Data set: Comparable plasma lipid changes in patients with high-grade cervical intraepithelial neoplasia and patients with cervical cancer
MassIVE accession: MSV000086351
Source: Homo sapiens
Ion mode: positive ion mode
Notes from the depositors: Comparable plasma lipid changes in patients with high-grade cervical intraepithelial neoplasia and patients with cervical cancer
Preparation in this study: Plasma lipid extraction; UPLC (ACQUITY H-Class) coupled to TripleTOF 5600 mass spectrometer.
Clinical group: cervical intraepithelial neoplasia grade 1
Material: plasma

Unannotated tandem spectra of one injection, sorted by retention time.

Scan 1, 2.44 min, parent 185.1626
[58.0664,20];[84.0837,61];[125.0266,39];[126.0936,39];[185.1590,100]

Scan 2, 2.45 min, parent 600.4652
[538.2128,12];[538.2259,12];[583.4377,12];[600.4566,100];[600.4705,62]

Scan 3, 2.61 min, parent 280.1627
[149.0208,55];[149.0243,53];[150.0246,86];[150.0350,24];[205.0815,25];[205.0875,23];[206.0903,47];[206.0944,47];[280.1598,78];[280.1646,100]

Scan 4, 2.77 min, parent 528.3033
[184.0687,28];[511.3219,28];[528.2975,100];[528.3040,86]

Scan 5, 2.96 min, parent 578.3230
[126.0891,11];[518.3044,11];[518.3140,17];[520.3522,11];[526.3123,11];[561.4057,11];[578.3199,100]

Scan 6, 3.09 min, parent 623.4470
[59.0710,5];[602.1819,11];[614.9349,17];[621.5183,11];[623.4395,72];[623.4501,100]

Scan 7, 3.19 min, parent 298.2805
[59.0657,8];[192.1804,15];[248.2440,62];[256.1281,15];[256.9609,23];[263.1697,8];[264.1930,8];[265.2527,8];[266.2431,8];[266.2523,31];[266.2570,15];[279.9194,8];[280.1937,8];[280.2268,8];[281.1713,8];[298.2805,100]

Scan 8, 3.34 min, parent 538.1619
[281.0453,8];[283.0504,8];[480.3297,8];[493.9632,8];[505.1070,8];[521.1282,8];[521.1443,22];[521.3992,8];[538.1596,74];[538.1694,100]

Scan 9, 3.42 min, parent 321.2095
[59.0622,6];[71.0899,6];[219.2031,6];[233.1404,6];[238.1178,6];[238.1549,6];[243.9238,6];[321.2052,100]

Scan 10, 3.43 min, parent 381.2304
[102.1248,9];[321.2026,100];[321.2077,62];[321.2128,71];[321.2254,19];[322.2163,9];[381.2330,57]

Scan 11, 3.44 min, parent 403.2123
[59.0644,4];[320.1982,4];[321.1874,4];[321.2077,14];[403.2161,100]

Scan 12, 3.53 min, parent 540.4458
[97.1077,7];[327.2036,13];[505.4276,40];[523.4108,20];[523.4172,27];[523.4399,27];[523.4528,20];[540.4463,100];[540.4529,100]

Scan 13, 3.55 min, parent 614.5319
[281.2372,29];[281.2443,41];[281.2513,41];[317.2594,53];[317.2669,100];[317.2745,71];[597.4991,35];[614.5347,59]

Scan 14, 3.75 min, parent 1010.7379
[221.1653,5];[1010.7349,61];[1010.7439,100]

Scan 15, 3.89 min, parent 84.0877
[84.0433,5];[84.0589,11];[84.0757,34];[84.0809,89];[84.0848,100]

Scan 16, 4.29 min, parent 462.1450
[429.0725,16];[429.0813,31];[429.0988,21];[445.1115,84];[445.1204,100];[445.1353,26];[462.1400,90]

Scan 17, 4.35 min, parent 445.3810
[59.0633,50];[59.0688,58];[341.0198,16];[429.0751,16];[445.3794,100]

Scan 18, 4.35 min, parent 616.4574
[57.0770,3];[528.2643,7];[572.2527,7];[607.9189,7];[616.4556,100]

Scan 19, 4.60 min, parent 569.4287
[279.2268,7];[477.3493,7];[477.3616,11];[552.4653,14];[569.4205,100];[569.4340,77]

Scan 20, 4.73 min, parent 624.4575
[59.0590,7];[59.0656,14];[624.4551,100]

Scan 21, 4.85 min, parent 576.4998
[279.2238,23];[279.2285,18];[279.2332,32];[279.2379,23];[559.4500,18];[559.4667,32];[559.4767,27];[576.4977,100]

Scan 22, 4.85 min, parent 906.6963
[271.1333,5];[824.4006,5];[835.8721,5];[844.2136,5];[845.0061,5];[845.1005,5];[846.9334,5];[860.6686,9];[903.8024,5];[906.6973,100]

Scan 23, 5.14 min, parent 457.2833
[59.0677,5];[282.2475,10];[323.2264,21];[457.2806,100]

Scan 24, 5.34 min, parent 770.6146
[181.9675,4];[768.2283,9];[770.6072,100];[770.6190,96]

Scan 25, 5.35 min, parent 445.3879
[59.0652,100];[59.0717,39];[341.0217,39];[429.0773,39];[445.3936,100]

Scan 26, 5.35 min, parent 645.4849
[640.5399,9];[643.4683,9];[645.4877,100]

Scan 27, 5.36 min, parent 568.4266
[133.0892,6];[551.4323,11];[551.4489,18];[568.4190,100];[568.4325,70]

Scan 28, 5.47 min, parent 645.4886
[645.3369,4];[645.4446,23];[645.4517,18];[645.4589,36];[645.4733,77];[645.4805,58];[645.4912,100];[645.4984,54];[645.5056,49];[645.5200,16];[645.5307,7];[645.5522,2];[645.6707,2];[645.7462,2];[645.8503,2];[645.8862,2];[645.9400,2];[645.9579,7];[645.9795,11]

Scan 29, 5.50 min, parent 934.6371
[612.8892,4];[637.2903,4];[693.3725,8];[749.4232,4];[786.9472,4];[805.4814,4];[810.8033,4];[934.6236,100];[934.6322,71];[934.6495,64]

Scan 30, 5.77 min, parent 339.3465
[59.0621,15];[88.1186,15];[281.1939,15];[322.3145,23];[339.3513,100]

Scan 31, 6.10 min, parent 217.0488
[69.0707,20];[98.9737,40];[158.0055,80];[158.0108,100];[158.0179,50];[175.9814,20];[217.0470,50]

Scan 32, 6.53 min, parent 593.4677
[584.9322,11];[593.4614,90];[593.4683,89];[593.4752,100]

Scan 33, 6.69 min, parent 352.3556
[74.1004,20];[352.3598,100]

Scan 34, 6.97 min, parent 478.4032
[59.0610,8];[88.1106,100];[88.1133,100];[88.1159,93];[297.2165,15];[478.4047,53]

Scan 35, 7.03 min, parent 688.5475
[71.1040,9];[184.0720,18];[688.5447,82];[688.5558,100]

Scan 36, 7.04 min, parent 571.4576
[91.0564,24];[562.9113,49];[563.4109,49];[571.4614,100]

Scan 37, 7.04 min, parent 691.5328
[60.0673,6];[184.0699,12];[413.2580,12];[567.8936,6];[571.1541,6];[571.9310,6];[577.4655,6];[585.8172,6];[585.9301,6];[588.8167,6];[603.8978,6];[691.5281,93];[691.5356,100]

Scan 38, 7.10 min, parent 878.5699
[125.0044,5];[878.5616,100];[878.5699,76]

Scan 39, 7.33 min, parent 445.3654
[59.0602,10];[59.0699,10];[193.0901,8];[307.2928,8];[428.3849,10];[445.3588,100];[445.3677,66]

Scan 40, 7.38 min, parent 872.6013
[184.0665,6];[595.5045,6];[770.9264,6];[784.9356,6];[872.5994,99];[872.6078,100]
